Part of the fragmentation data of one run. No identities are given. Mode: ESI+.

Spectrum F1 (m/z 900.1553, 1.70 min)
Ion m/z    norm. int.
116.071    285
136.075    274
262.108    51
279.134    999
280.138    183

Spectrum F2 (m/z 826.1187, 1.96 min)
Ion m/z    norm. int.
188.070    418
205.098    174
622.030    999
623.029    138

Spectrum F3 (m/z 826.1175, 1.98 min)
Ion m/z    norm. int.
188.071    412
189.073    33
205.097    141
622.030    999
623.032    145

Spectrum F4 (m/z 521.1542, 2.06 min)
Ion m/z    norm. int.
98.058     50
100.023    60
122.063    52
129.105    87
146.027    999
147.030    69
148.058    90
152.071    56
164.105    71
173.093    114
187.067    50
188.074    109
194.117    65
203.086    63
216.130    51
217.063    393
218.070    81
230.139    226
239.121    50
241.080    239
242.112    47
243.721    55
244.127    179
245.059    151
246.067    96
259.089    194
261.156    129
264.169    64
277.190    49
293.123    55
319.137    55
328.198    52
374.101    107
435.238    58
436.230    69
483.254    95

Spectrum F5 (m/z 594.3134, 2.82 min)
Ion m/z    norm. int.
86.097     99
101.072    46
120.082    68
242.149    34
245.113    999
246.116    112
279.167    30
297.182    31
307.163    68
342.182    117
343.187    44
427.272    60
455.264    138
456.267    41
472.290    55
583.323    231
584.326    87

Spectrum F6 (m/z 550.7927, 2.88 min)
Ion m/z    norm. int.
133.060    41
136.076    205
155.083    113
183.149    106
213.087    113
217.133    73
230.114    999
231.117    114
235.146    181
240.173    42
245.130    43
252.132    88
263.138    108
337.224    267
338.227    45
360.188    49
365.218    255
366.221    52
399.205    80
484.290    42

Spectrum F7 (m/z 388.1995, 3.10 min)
Ion m/z    norm. int.
120.081    412
136.074    213
171.150    999
197.128    231
208.110    151
254.153    231
277.123    151
297.144    252
305.156    181
306.077    154
306.151    178
313.131    146
323.140    197
325.150    149
332.678    199
337.660    159
345.652    194
346.680    236
347.831    151
350.114    162
360.656    149
361.672    276
362.158    308
366.409    149
368.673    231
369.165    239
375.664    220
384.672    340

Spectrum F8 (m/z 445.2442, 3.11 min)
Ion m/z    norm. int.
86.098     280
136.077    999
137.078    89
152.067    66
155.079    270
173.128    89
183.143    183
191.120    63
195.111    66
197.133    102
215.015    63
217.135    133
229.157    361
230.160    115
233.126    84
235.144    464
239.125    76
244.130    72
245.128    275
262.890    64
263.142    123
286.140    115
286.191    68
323.136    63
324.208    66
331.751    107
365.217    67
371.214    175
383.223    347
384.231    176
398.233    72
398.692    69
399.201    207
413.223    61
427.271    97
441.712    61

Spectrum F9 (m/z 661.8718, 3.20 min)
Ion m/z    norm. int.
84.081     40
101.072    45
165.067    37
171.156    42
182.092    38
199.116    34
199.190    36
242.148    55
245.080    33
245.114    999
246.117    150
298.177    110
339.171    33
345.710    42
355.156    45
369.246    52
373.167    81
397.241    177
398.254    37
414.705    36
469.310    34
472.288    74
478.294    45
479.302    37
486.271    37
496.312    157
497.316    56
554.326    33
555.324    64
556.322    39
583.326    190
584.336    36
602.018    61
602.355    33
606.346    51
617.306    33

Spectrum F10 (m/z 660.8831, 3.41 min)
Ion m/z    norm. int.
86.098     193
101.071    124
103.063    62
129.104    74
141.103    62
169.130    90
197.127    197
199.109    199
227.103    345
228.101    82
229.121    135
229.157    77
242.151    73
243.138    55
245.124    62
247.131    156
295.191    71
296.192    251
299.184    60
326.191    62
342.180    262
344.179    999
345.181    132
386.983    56
395.269    170
427.277    98
454.239    71
455.262    123
472.245    98
472.304    72
486.273    70
493.321    67
555.335    93
583.326    326
584.325    170
585.341    81

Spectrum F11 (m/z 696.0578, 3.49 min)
Ion m/z    norm. int.
84.047     128
86.097     125
101.069    90
148.063    91
171.151    62
173.122    102
196.116    67
197.125    88
200.138    388
201.130    71
215.136    65
226.120    78
228.133    91
242.121    81
242.151    62
245.114    999
246.117    223
254.147    89
310.665    66
314.181    127
342.183    199
360.196    77
414.223    63
455.263    197
456.285    81
467.269    116
472.295    106
486.271    146
527.351    62
555.331    66
556.337    102
583.327    426
584.321    332
638.351    130
641.014    72
648.822    71

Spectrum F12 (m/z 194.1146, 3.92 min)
Ion m/z    norm. int.
77.041     83
84.083     67
89.038     65
95.047     72
98.049     77
107.051    456
123.067    70
124.113    45
133.063    62
135.044    999
136.050    78
137.182    67
142.967    78
146.970    57
147.047    47
151.089    67
161.999    58
166.024    47
192.042    53
194.118    135

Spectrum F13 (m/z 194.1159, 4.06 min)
Ion m/z    norm. int.
80.993     62
98.061     90
102.946    89
107.050    503
109.050    66
110.949    70
120.085    77
121.011    81
124.077    66
127.083    43
133.062    85
134.922    81
135.044    999
136.048    136
136.933    62
170.969    85

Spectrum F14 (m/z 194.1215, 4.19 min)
Ion m/z    norm. int.
98.058     50
100.043    63
107.048    352
108.054    90
108.079    55
126.126    42
134.903    43
135.044    999
136.047    118
136.931    32
137.014    41
146.045    36
150.937    51
163.089    41
167.059    63
170.921    60

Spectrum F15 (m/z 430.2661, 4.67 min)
Ion m/z    norm. int.
90.978     447
158.925    418
164.919    362
251.024    590
255.165    381
261.085    438
272.095    352
310.848    247
310.912    418
322.909    238
326.943    381
354.761    304
365.202    399
388.929    247
391.992    295
393.234    999
400.980    352
411.249    438
426.876    409

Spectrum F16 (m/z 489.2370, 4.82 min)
Ion m/z    norm. int.
80.949     495
82.947     177
186.098    67
199.100    61
201.004    59
209.136    69
213.164    82
215.173    62
241.202    77
245.154    59
251.225    51
254.199    62
356.266    66
402.212    80
411.224    182
429.233    159
430.281    52
431.277    999
432.279    269
433.238    208
434.242    118
436.083    52
438.225    59
438.728    75
442.053    54
447.241    663
448.240    102
451.243    52
453.261    440
454.254    62
456.243    75
465.257    450
466.258    102
467.262    54
470.239    67
483.261    120

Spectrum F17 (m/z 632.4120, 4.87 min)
Ion m/z    norm. int.
337.252    37
355.263    999
356.267    263
357.270    48
373.273    241
374.275    51
431.279    117
447.242    131
448.245    34
465.253    225
466.261    59
483.264    61

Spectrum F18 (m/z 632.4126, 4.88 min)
Ion m/z    norm. int.
245.156    45
337.253    50
355.264    999
356.268    295
357.268    32
373.274    201
374.280    58
431.276    150
432.279    55
447.242    155
448.247    60
465.253    267
466.256    80
483.263    61

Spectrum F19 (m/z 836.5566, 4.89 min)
Ion m/z    norm. int.
355.263    38
373.274    51
431.277    999
432.281    191
449.287    69

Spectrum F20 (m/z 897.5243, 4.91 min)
Ion m/z    norm. int.
80.948     69
345.164    30
355.266    42
431.278    122
432.284    66
453.260    149
454.256    60
489.234    999
490.238    245
491.233    462
492.240    128
855.526    40
861.547    50
862.527    31

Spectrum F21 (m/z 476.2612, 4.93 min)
Ion m/z    norm. int.
83.060     59
90.976     61
179.113    58
185.135    55
186.134    55
209.072    74
225.161    88
227.143    126
245.150    43
253.204    58
258.928    74
319.240    49
320.246    82
329.161    52
337.248    104
355.261    999
356.273    197
357.257    74
412.219    50
419.767    91
430.227    91
431.274    154
432.171    52
432.286    482
433.287    215
447.242    401
448.244    131
449.238    42
453.267    71
456.237    101
456.266    82
459.185    50
465.250    419
466.254    125
473.324    55
474.342    104

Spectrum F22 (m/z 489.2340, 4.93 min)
Ion m/z    norm. int.
78.982     78
80.950     488
82.945     280
117.035    86
137.029    73
147.107    70
152.944    69
187.149    64
199.139    70
213.163    172
230.164    86
264.926    72
271.125    67
272.109    78
344.880    78
355.272    91
358.661    61
362.929    78
383.210    89
411.215    89
412.231    70
427.130    65
428.197    67
429.224    148
430.238    72
431.276    999
434.254    159
447.243    586
448.250    108
453.261    897
454.258    229
465.161    61
465.253    692
466.254    139
467.246    124
483.261    178

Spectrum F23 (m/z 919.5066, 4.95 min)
Ion m/z    norm. int.
173.096    109
182.077    121
191.040    112
193.141    104
198.098    107
200.102    119
219.139    107
341.176    104
355.266    109
357.285    112
388.134    121
453.259    389
489.939    107
506.206    119
507.198    121
511.218    999
512.219    354
513.222    625
516.254    337
523.246    114
524.744    109
556.829    124
570.245    112
583.209    126
591.122    104
592.273    126
628.135    112
733.576    104
773.365    107
789.298    114
793.564    146
832.870    161
877.521    226
883.520    240
884.529    169
913.437    134

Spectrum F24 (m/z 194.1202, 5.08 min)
Ion m/z    norm. int.
100.989    79
105.003    100
107.051    407
108.053    53
116.933    58
125.041    82
135.044    999
135.094    58
136.049    130
136.097    64
149.014    46
152.117    57
160.923    69
180.932    86
194.120    108

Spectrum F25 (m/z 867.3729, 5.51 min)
Ion m/z    norm. int.
201.132    38
204.087    57
265.165    36
280.119    43
321.141    35
322.950    45
344.154    38
365.221    53
437.163    35
437.193    68
453.166    999
453.309    50
454.171    397
455.168    153
456.171    64
456.716    34
526.759    34
542.821    40
604.817    40
629.065    52
636.753    35
641.327    32
663.848    36
689.218    38
771.155    33
784.889    35
796.312    32

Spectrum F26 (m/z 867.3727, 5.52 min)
Ion m/z    norm. int.
171.077    31
256.169    32
437.196    57
438.191    43
453.167    999
454.171    258
455.168    149
669.067    34

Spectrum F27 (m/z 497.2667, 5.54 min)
Ion m/z    norm. int.
83.062     456
84.065     137
90.977     52
136.052    56
152.988    66
185.010    52
200.954    50
213.090    89
236.919    55
251.062    68
270.883    49
281.135    52
299.857    56
300.919    69
300.966    52
303.122    120
317.036    47
322.907    68
323.928    66
372.918    37
436.254    50
437.193    999
438.191    412
439.186    40
453.158    71

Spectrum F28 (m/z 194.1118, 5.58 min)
Ion m/z    norm. int.
98.060     205
107.049    215
115.007    63
118.966    55
122.016    69
134.887    38
135.044    999
136.051    74
140.070    77
162.899    85
165.076    43

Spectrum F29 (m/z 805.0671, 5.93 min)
Ion m/z    norm. int.
415.282    999
416.285    213
433.292    166
434.296    33

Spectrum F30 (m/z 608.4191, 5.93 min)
Ion m/z    norm. int.
147.117    38
247.167    37
339.269    44
357.280    999
358.283    300
359.283    56
412.268    37
412.777    49
431.247    118
449.258    252
450.259    60
467.266    130
468.280    45

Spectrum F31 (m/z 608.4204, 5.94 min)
Ion m/z    norm. int.
161.134    34
229.195    36
357.278    999
358.282    342
359.287    40
403.274    46
412.275    60
431.246    91
432.248    31
449.257    207
450.259    35
467.271    83

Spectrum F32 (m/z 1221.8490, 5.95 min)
Ion m/z    norm. int.
437.264    880
438.264    173
823.537    51
824.543    121
825.544    143
826.544    31
827.544    32
829.557    999
830.558    503
831.559    184
832.565    31

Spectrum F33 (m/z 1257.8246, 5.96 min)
Ion m/z    norm. int.
437.265    34
473.240    999
474.245    237
475.239    317
476.241    97
865.534    83
866.532    53
867.528    50

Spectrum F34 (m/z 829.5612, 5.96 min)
Ion m/z    norm. int.
184.075    53
415.274    91
437.197    240
437.265    999
438.210    54
438.268    277
439.368    37
455.276    36
825.529    79
829.555    354

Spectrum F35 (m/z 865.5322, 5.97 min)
Ion m/z    norm. int.
80.949     189
82.946     66
120.090    37
364.157    46
415.269    33
419.225    32
437.267    201
438.263    78
454.279    33
473.239    999
474.245    276
475.237    458
476.246    145
521.110    56
557.127    32
595.807    33
774.151    41
851.546    50

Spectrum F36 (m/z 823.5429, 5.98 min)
Ion m/z    norm. int.
226.112    74
395.828    76
413.233    83
415.278    138
416.298    165
417.288    64
430.222    62
431.038    85
431.149    60
431.251    485
432.259    68
432.299    58
437.200    107
437.267    613
449.258    390
450.262    194
467.269    409
468.273    124
480.727    112
505.247    103
559.380    74
583.184    74
591.884    111
592.335    78
595.402    70
617.282    62
619.886    76
627.383    72
663.113    64
683.214    74
781.054    68
800.434    101
806.382    64
807.514    87
820.878    62
823.546    999

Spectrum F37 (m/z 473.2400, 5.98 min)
Ion m/z    norm. int.
80.949     955
123.042    139
159.003    105
164.924    86
189.165    120
216.108    128
227.055    84
235.985    118
331.657    118
338.078    131
354.223    78
395.239    89
401.240    105
413.243    78
415.284    999
416.283    222
417.291    139
419.260    99
431.255    437
432.251    71
433.299    157
437.261    947
438.257    269
439.277    84
449.143    97
449.215    86
449.277    125
449.378    60
452.266    120
455.263    173
468.267    52
473.241    214

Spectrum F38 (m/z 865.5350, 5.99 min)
Ion m/z    norm. int.
80.949     188
337.279    31
340.044    31
357.265    34
415.282    49
437.193    31
437.261    300
438.263    74
473.244    999
474.236    117
475.236    302
476.235    43
484.163    35
544.236    34
547.229    47
605.158    38
677.646    34
765.908    51
863.505    36

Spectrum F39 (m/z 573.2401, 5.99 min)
Ion m/z    norm. int.
140.073    115
266.107    99
298.898    48
379.248    70
415.290    46
431.246    87
437.266    999
438.267    215
439.282    93
440.981    54
441.181    64
441.744    77
449.250    167
455.287    135
467.275    77
468.271    72
473.190    60
505.234    149
506.260    66
513.163    72
529.194    81
531.184    68
571.230    48

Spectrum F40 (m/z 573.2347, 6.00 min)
Ion m/z    norm. int.
121.024    58
140.069    82
165.090    52
180.894    81
185.125    86
332.849    79
375.289    67
433.275    65
434.299    69
437.263    999
438.268    428
439.263    58
449.256    232
450.249    88
455.290    69
480.276    46
483.244    73
490.001    52
491.206    92
496.369    92
506.262    65
515.337    46
516.899    69
527.235    65
529.196    65
549.177    79

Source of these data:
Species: Parabacteroides merdae
Acquired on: maXis
Preparation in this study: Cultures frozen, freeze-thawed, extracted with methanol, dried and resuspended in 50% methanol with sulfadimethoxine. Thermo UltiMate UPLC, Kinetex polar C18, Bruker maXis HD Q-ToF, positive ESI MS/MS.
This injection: strain: Parabacteroides merdae CL09T00C40; medium: reinforced clostridial medium with bile salts; method: polar C18 reverse phase, positive ESI, maXis Q-ToF; material: bacterial culture; time: 72 h anaerobic incubation; extract: methanol
Study: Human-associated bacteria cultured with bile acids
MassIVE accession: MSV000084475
